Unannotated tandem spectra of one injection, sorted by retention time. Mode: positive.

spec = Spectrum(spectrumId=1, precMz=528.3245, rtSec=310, x=np.array([250.1763, 493.3128, 334.2211, 439.2311, 228.2038, 250.1506, 107.0484]), height=np.array([100, 13, 11, 9, 9, 5, 5]))

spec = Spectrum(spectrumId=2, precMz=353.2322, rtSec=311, x=np.array([353.2307, 107.0825, 123.0819, 119.0830, 46.0702, 55.0558]), height=np.array([100, 34, 15, 15, 13, 3]))

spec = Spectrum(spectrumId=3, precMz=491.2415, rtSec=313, x=np.array([245.1169, 181.1050, 229.1265, 199.1122, 456.2884, 175.1118, 133.0988, 455.2767, 193.1013]), height=np.array([100, 23, 20, 18, 9, 6, 5, 5, 3]))

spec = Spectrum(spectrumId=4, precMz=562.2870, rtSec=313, x=np.array([545.2569, 173.0809, 562.2836, 345.1495, 155.0718, 545.2988, 111.0433, 334.2415, 217.1036, 201.1170, 129.0572, 227.1222, 483.2361, 201.1086]), height=np.array([100, 49, 36, 22, 15, 9, 9, 7, 5, 4, 4, 4, 3, 3]))

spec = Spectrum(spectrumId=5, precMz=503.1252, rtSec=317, x=np.array([431.1400, 388.1225, 264.1964, 403.1413, 359.1151, 360.1291, 387.1194, 372.1315, 262.1776, 371.1086, 416.1185, 333.1094, 274.0833, 459.1317, 439.2941, 485.2546, 419.2350, 485.3064, 467.3172, 309.1097, 485.2760, 443.1154, 346.1218, 343.1318, 403.2302, 387.0994, 371.1383, 357.1699, 228.0832, 193.1239]), height=np.array([100, 67, 54, 28, 21, 21, 13, 13, 12, 12, 11, 9, 8, 8, 7, 5, 5, 4, 4, 4, 4, 4, 4, 4, 4, 3, 3, 3, 3, 3]))

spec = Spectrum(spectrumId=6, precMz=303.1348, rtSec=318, x=np.array([303.1323, 150.0523, 152.0701, 122.0356, 124.0737, 151.0654, 108.0433, 123.0425]), height=np.array([100, 42, 21, 21, 18, 11, 6, 3]))

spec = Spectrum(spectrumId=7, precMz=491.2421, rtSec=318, x=np.array([245.1173, 491.2463, 229.1233, 209.0929, 173.0932, 181.0964, 211.1079, 199.1144, 334.2016, 93.0691, 227.1155, 217.1299]), height=np.array([100, 60, 12, 9, 6, 4, 4, 3, 3, 3, 3, 3]))

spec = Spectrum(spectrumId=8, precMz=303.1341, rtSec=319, x=np.array([303.1307, 151.0639, 107.0108, 152.0725, 150.0523, 136.0389, 77.0430, 92.0230, 165.0645, 79.0556, 122.0368, 93.0564, 67.0565, 95.0487, 137.0633, 56.9669, 123.0701, 107.0517, 119.0799]), height=np.array([100, 18, 13, 13, 12, 11, 8, 8, 7, 6, 5, 5, 4, 4, 3, 3, 3, 3, 1]))

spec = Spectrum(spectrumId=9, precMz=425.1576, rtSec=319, x=np.array([425.1517, 163.1492, 291.1018]), height=np.array([100, 5, 5]))

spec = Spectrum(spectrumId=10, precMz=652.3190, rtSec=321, x=np.array([635.3079, 155.0704, 652.3238, 241.1101, 345.1547, 463.2134, 173.0765, 69.0343, 431.1957, 413.1972, 101.0594]), height=np.array([100, 67, 61, 52, 52, 43, 23, 20, 8, 8, 4]))

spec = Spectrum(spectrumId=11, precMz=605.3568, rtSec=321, x=np.array([605.3528, 506.2827, 545.3123, 492.2717, 461.2745, 445.2026, 294.2396]), height=np.array([100, 16, 12, 11, 11, 11, 2]))

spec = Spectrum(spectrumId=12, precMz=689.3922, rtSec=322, x=np.array([689.3888, 671.3772, 445.2453, 671.3491, 636.3578, 314.1651, 672.4322, 654.3303, 653.3371, 653.3794, 644.3702, 312.2278, 319.2047, 544.3200, 295.1837, 282.1750, 333.1460, 331.2068, 233.1032, 199.1411, 199.1500, 185.1283, 185.1667, 175.1034, 312.2353, 307.2116, 86.1014, 655.3767, 568.2578, 131.0438, 105.0676, 392.1816, 383.2155, 298.2115, 297.1441, 295.2261]), height=np.array([100, 16, 11, 10, 8, 8, 7, 7, 7, 7, 7, 6, 5, 5, 5, 4, 4, 4, 3, 3, 3, 3, 3, 3, 2, 2, 2, 2, 2, 2, 1, 1, 1, 1, 1, 1]))

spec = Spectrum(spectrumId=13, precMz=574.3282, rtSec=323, x=np.array([149.0242, 205.0807, 552.8334, 538.3165, 279.1635, 552.3227, 543.8181, 521.2734, 97.0677]), height=np.array([100, 68, 64, 48, 34, 32, 32, 31, 27]))

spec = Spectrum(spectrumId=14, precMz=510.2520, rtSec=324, x=np.array([425.1323, 376.2619, 163.0759, 239.1041, 145.0651, 510.2547, 302.1944, 275.1654, 105.0726, 307.1363, 133.0674, 159.0795, 147.0779, 302.1723, 293.1658, 107.0499, 197.0677, 325.1410, 207.1094, 126.0565]), height=np.array([100, 85, 78, 60, 56, 44, 34, 32, 30, 26, 23, 18, 18, 17, 17, 15, 14, 9, 7, 5]))

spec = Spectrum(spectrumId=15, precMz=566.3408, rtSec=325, x=np.array([507.7850, 72.0829, 105.0698, 558.3253]), height=np.array([100, 56, 34, 26]))

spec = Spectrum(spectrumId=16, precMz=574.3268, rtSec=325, x=np.array([574.3289, 556.8137, 565.8094, 552.8071, 538.2982, 70.0646, 565.7910, 552.8287]), height=np.array([100, 38, 13, 8, 8, 4, 4, 4]))

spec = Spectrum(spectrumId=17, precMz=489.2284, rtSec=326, x=np.array([105.0705, 249.1124, 119.0495, 489.2348, 80.0508, 121.0659]), height=np.array([100, 13, 11, 10, 6, 4]))

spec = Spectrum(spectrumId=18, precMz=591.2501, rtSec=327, x=np.array([218.0769, 278.1100, 158.0493, 338.1346, 105.0693, 129.0544, 229.0690, 451.1440, 409.1630, 361.1130, 136.0390, 111.0456, 169.0341, 216.2329, 121.0351, 113.0280, 271.0665, 115.0302, 541.2176, 315.0935, 233.0731]), height=np.array([100, 86, 63, 43, 43, 25, 25, 24, 22, 21, 18, 15, 14, 12, 12, 12, 9, 9, 6, 5, 4]))

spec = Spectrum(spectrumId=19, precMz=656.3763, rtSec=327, x=np.array([252.1937, 270.2023, 235.1712, 105.0681, 387.1760, 121.0636, 217.1582, 387.1891, 125.0648, 69.0379, 189.1683, 234.1946, 137.0976, 93.0712, 121.0701, 267.1230, 199.1411, 83.0489]), height=np.array([100, 73, 42, 41, 27, 27, 15, 11, 11, 11, 9, 9, 8, 6, 5, 5, 4, 4]))

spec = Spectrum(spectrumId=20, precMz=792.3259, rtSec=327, x=np.array([388.1836, 389.1873, 105.0698, 387.1797, 405.2097, 406.2104, 404.2051, 106.0734, 121.0652, 406.1533, 267.1226, 268.1257, 147.0640, 122.0678, 406.6556, 346.1256, 269.1321, 286.0976, 370.1750]), height=np.array([100, 63, 38, 38, 22, 15, 15, 14, 13, 12, 11, 8, 5, 5, 4, 4, 4, 3, 3]))

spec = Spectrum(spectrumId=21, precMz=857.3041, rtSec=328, x=np.array([471.1320, 425.1272, 811.2996]), height=np.array([100, 15, 12]))

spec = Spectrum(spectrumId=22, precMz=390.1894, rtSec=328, x=np.array([105.0699, 106.0729, 107.0752, 94.0703, 373.1826, 173.0764, 121.0671, 93.0729, 123.0692, 173.0865, 133.0641, 103.0529, 111.0415, 83.0524, 181.0827, 80.0544]), height=np.array([100, 80, 38, 25, 22, 20, 18, 18, 17, 15, 13, 11, 8, 7, 5, 3]))

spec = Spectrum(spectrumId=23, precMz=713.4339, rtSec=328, x=np.array([292.2293, 310.2390, 257.1938, 399.2449, 267.1134, 105.0689, 387.1829, 409.1624, 308.2271, 275.1906, 173.1278, 275.2035]), height=np.array([100, 98, 22, 12, 12, 10, 10, 8, 7, 6, 5, 3]))

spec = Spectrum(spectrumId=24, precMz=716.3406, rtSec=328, x=np.array([387.1821, 105.0705, 404.2047, 312.2553, 294.2484, 277.2178, 295.2359, 109.1030, 330.2058, 330.2650, 404.2256, 388.1985, 121.0642, 369.1713, 409.1509, 267.1303, 276.2449, 186.1525, 405.2013, 388.1710]), height=np.array([100, 28, 25, 13, 11, 8, 8, 8, 7, 6, 6, 6, 5, 5, 5, 4, 4, 4, 4, 4]))

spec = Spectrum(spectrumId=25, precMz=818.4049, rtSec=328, x=np.array([409.1613, 432.2384, 387.1730, 404.2293, 267.1256, 387.1928, 105.0712]), height=np.array([100, 74, 22, 12, 11, 8, 4]))

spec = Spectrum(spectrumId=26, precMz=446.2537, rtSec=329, x=np.array([105.0695, 60.0835, 446.2597, 387.1747, 121.0645, 93.0722, 267.1215, 162.9735, 119.0480, 44.0519, 69.0355, 133.0114]), height=np.array([100, 77, 70, 68, 47, 38, 21, 10, 8, 7, 6, 6]))

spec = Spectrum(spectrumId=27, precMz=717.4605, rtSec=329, x=np.array([387.1815, 296.2591, 105.0700, 404.2098, 388.1838, 121.0646, 267.1262, 295.2425, 409.1590, 279.2300, 369.1733, 281.1053, 405.2188, 332.2273, 388.1614, 405.1984, 314.2737, 389.1942, 147.0654]), height=np.array([100, 48, 39, 29, 28, 18, 16, 12, 11, 7, 7, 6, 5, 5, 4, 4, 4, 3, 3]))

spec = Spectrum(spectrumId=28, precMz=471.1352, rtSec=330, x=np.array([471.1330, 425.1277, 124.9907, 185.0128, 98.9752, 245.0481, 219.0327, 351.0765, 263.0592, 215.0402, 305.0720, 201.0220, 203.0391, 94.9813, 443.1335, 275.0645, 409.1594, 453.2946, 136.9911, 105.0708]), height=np.array([100, 58, 39, 21, 19, 11, 11, 10, 8, 6, 4, 4, 3, 3, 3, 3, 3, 2, 2, 2]))

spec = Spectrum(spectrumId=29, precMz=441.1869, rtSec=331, x=np.array([339.1248, 307.0951, 137.0600, 321.1128, 215.0703, 203.0695, 261.0970, 289.0932, 161.0554, 263.0738, 243.0862, 172.0511, 157.0989, 161.0958, 277.0835, 250.1016, 229.0661, 213.1611, 85.0655, 130.1645, 187.0772, 275.0664, 191.0874, 107.0892]), height=np.array([100, 99, 88, 82, 55, 45, 41, 39, 37, 27, 26, 22, 21, 16, 14, 13, 13, 12, 12, 10, 9, 7, 6, 4]))

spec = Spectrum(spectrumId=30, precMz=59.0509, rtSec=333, x=np.array([43.0200, 42.0126, 59.0478, 44.0270, 53.0020, 41.0384]), height=np.array([100, 10, 5, 5, 3, 3]))

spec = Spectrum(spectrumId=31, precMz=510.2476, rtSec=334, x=np.array([510.2514, 133.0668, 107.0521, 163.0755, 145.0646, 181.0835, 277.1207, 189.0920, 223.1129, 369.1220, 343.1589, 171.0777, 284.1540, 147.0809, 457.3302, 325.1399, 131.0835, 121.0733, 219.1056, 136.0712, 121.0632, 119.0482, 115.0523, 91.0552, 137.0773, 105.0655]), height=np.array([100, 89, 64, 54, 49, 41, 32, 26, 23, 22, 21, 20, 19, 19, 16, 14, 13, 13, 11, 9, 8, 8, 8, 6, 5, 4]))

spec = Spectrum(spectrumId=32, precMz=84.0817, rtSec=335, x=np.array([42.0366, 41.0425, 43.0573, 57.9367]), height=np.array([100, 24, 18, 10]))

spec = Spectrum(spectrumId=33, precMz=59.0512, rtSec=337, x=np.array([43.0212, 59.0517, 41.0416, 42.0127, 53.0036]), height=np.array([100, 13, 10, 5, 4]))

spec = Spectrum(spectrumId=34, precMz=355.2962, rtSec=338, x=np.array([292.2280, 93.0688, 137.0946, 131.0866, 275.2004, 310.2282, 290.1445, 187.1188, 46.0691, 119.0890]), height=np.array([100, 31, 30, 22, 22, 11, 11, 9, 9, 7]))

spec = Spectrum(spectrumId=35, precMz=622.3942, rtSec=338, x=np.array([622.4017, 336.2509, 587.3037, 447.2165, 373.1996, 505.3296, 383.1411, 203.0751, 587.3265, 467.3065, 197.1039, 166.0941, 111.0830, 110.0720, 225.0909, 173.0833]), height=np.array([100, 22, 19, 15, 13, 12, 10, 10, 8, 7, 7, 7, 4, 3, 3, 2]))

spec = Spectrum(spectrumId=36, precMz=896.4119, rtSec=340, x=np.array([896.4055, 155.0694, 431.1964, 327.1469, 259.1196, 241.1076, 345.1520, 449.2020, 413.1806, 535.2274, 173.0787, 69.0351, 689.3181, 879.3849, 517.2116, 517.2349, 499.2305, 621.2643, 879.3572, 363.1660, 603.2682, 793.3304, 585.2659]), height=np.array([100, 23, 16, 16, 12, 12, 10, 8, 8, 7, 7, 7, 4, 4, 3, 3, 3, 3, 3, 3, 2, 1, 1]))

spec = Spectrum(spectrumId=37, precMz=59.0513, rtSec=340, x=np.array([43.0205, 59.0501, 42.0171, 44.0284, 42.0116, 42.8899]), height=np.array([100, 7, 6, 6, 5, 4]))

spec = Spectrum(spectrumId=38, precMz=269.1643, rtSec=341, x=np.array([148.0740, 83.0478, 211.1487, 79.0545, 77.0425, 251.2025, 105.0561, 120.0854, 104.0488]), height=np.array([100, 29, 23, 21, 21, 19, 16, 13, 4]))

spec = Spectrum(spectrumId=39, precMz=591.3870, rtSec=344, x=np.array([556.3546, 574.3691, 574.3417, 445.2760, 332.2013, 256.2612, 313.1572, 574.2902, 318.2924, 318.3187, 471.1645, 330.1773, 356.2525, 219.1079, 417.2782, 227.1734, 401.2630, 359.2138, 88.0786, 191.1193, 298.2190, 260.1274, 574.3176, 242.1199, 203.0751, 70.0643, 129.0515]), height=np.array([100, 85, 42, 30, 29, 27, 19, 17, 15, 15, 13, 12, 11, 11, 9, 9, 9, 8, 8, 8, 7, 7, 7, 4, 4, 4, 3]))

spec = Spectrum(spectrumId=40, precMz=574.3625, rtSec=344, x=np.array([274.2727, 332.1979, 219.1162, 313.1576, 445.2888, 356.2493, 86.0975, 330.1860, 556.3389, 242.1215, 298.2202, 285.1608, 263.1335, 259.1477, 260.1275, 256.2534, 227.1682, 225.1593, 219.1025, 313.1422, 277.1536, 242.1282, 191.1272, 556.3613, 197.1640, 171.1452]), height=np.array([100, 81, 36, 35, 35, 28, 27, 24, 23, 23, 23, 22, 21, 21, 16, 16, 15, 15, 15, 12, 11, 10, 9, 8, 5, 4]))

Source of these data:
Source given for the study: unidentified soil organisms
MS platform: TripleTOF 5600
Method: positive mode, TripleTOF 5600
Material: soil
Data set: Nitrogen deposition soil samples
